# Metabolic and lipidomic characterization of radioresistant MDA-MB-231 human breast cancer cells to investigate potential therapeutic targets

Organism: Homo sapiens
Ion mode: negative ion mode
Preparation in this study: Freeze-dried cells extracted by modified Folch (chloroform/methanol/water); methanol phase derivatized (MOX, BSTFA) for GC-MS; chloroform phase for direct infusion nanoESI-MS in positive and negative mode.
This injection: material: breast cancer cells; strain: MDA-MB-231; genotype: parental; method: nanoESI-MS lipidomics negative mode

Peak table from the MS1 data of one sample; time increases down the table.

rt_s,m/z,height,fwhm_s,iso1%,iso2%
72,776.5,3.8e3,9,64,-
72,1014.5,2.6e3,7,91,-
72,811.7,2.5e3,7,-,-
72,888.8,4.3e3,1,-,-
72,550.0,3.9e3,2,-,-
72,791.5,3.4e3,6,-,-
72,774.7,2.7e3,4,-,-
72,507.0,2.6e3,5,-,-
72,615.6,4.2e3,2,-,-
72,750.5,2.5e3,5,-,-
72,1037.4,2.4e3,14,-,-
73,575.9,4.2e3,1,-,-
73,749.6,3.0e3,4,-,-
73,722.6,2.8e3,3,-,-
73,630.3,2.8e3,10,-,-
73,1037.5,2.4e3,5,-,-
73,568.1,5.8e3,3,-,-
73,580.3,4.6e3,10,-,-
73,556.4,3.3e3,6,-,-
73,884.8,2.7e3,4,-,-
73,578.7,2.5e3,1,-,-
73,862.6,3.1e3,2,-,-
73,845.5,2.8e3,5,-,-
73,744.7,2.8e3,2,-,-
73,1012.5,2.7e3,10,-,-
73,831.1,2.6e3,2,-,-
73,626.3,2.5e3,8,-,-
73,808.6,5.9e3,15,-,-
73,834.3,4.1e3,1,-,-
73,631.1,3.8e3,6,-,-
73,889.7,3.5e3,4,64,-
73,719.6,3.5e3,7,-,-
73,832.2,3.2e3,4,-,-
73,597.4,3.1e3,5,-,-
73,1088.4,2.7e3,6,-,-
73,911.6,2.5e3,10,-,-
73,873.6,2.4e3,6,-,-
73,835.6,6.6e3,6,-,-
73,607.0,6.2e3,4,-,-
73,560.1,4.5e3,7,-,-
73,577.2,3.1e3,10,-,-
73,804.5,2.9e3,11,-,-
73,1010.7,2.7e3,1,-,-
73,804.3,2.6e3,4,-,-
73,559.5,5.7e3,5,-,-
73,588.1,5.5e3,11,-,-
73,615.8,4.3e3,3,-,-
73,618.1,3.5e3,13,-,-
73,816.5,3.0e3,3,-,-
73,599.0,2.6e3,6,-,-
73,758.1,4.8e3,10,-,-
73,615.2,3.6e3,11,-,-
73,762.2,3.3e3,10,-,-
73,1014.7,2.9e3,5,-,-
73,745.6,2.7e3,6,-,-
73,598.2,2.6e3,6,-,-
73,484.1,2.5e3,7,-,-
73,859.5,2.5e3,8,-,-
73,782.1,2.4e3,10,-,-
74,790.0,4.3e3,2,-,-
74,606.4,4.0e3,8,-,-
74,626.1,2.4e3,11,-,-
74,863.6,6.2e3,4,-,-
74,509.4,5.5e3,1,-,-
74,589.3,3.5e3,1,-,-
74,593.3,3.2e3,4,-,-
74,750.6,3.1e3,4,-,-
74,1041.5,2.9e3,11,-,-
74,764.5,2.6e3,5,-,-
74,1068.3,2.4e3,6,-,-
74,611.9,5.0e3,9,-,-
74,567.0,4.7e3,11,-,-
74,807.1,4.4e3,3,-,-
74,913.5,3.4e3,2,51,-
74,819.7,3.2e3,2,-,-
74,577.7,3.2e3,1,-,-
74,863.7,6.7e3,2,-,-
74,595.2,5.5e3,8,-,-
74,559.9,5.1e3,6,-,-
74,810.2,4.0e3,13,-,-
74,567.4,3.6e3,1,-,-
74,835.2,3.5e3,2,-,-
74,618.2,3.5e3,12,-,-
74,640.2,2.5e3,3,-,-
74,598.2,2.5e3,9,-,-
74,647.1,2.4e3,7,-,-
74,757.4,2.4e3,5,-,-
74,1068.5,2.4e3,5,-,-
74,511.5,3.8e3,1,-,-
74,508.3,3.5e3,3,-,-
74,775.6,3.3e3,5,-,-
74,580.5,2.5e3,2,-,-
74,818.5,5.3e3,8,-,-
74,589.1,4.8e3,8,-,-
74,550.0,3.2e3,6,-,-
74,549.1,3.1e3,7,-,-
74,746.6,3.0e3,4,-,-
74,580.0,3.0e3,2,-,-
74,642.3,2.5e3,2,-,-
74,565.8,6.2e3,2,-,-
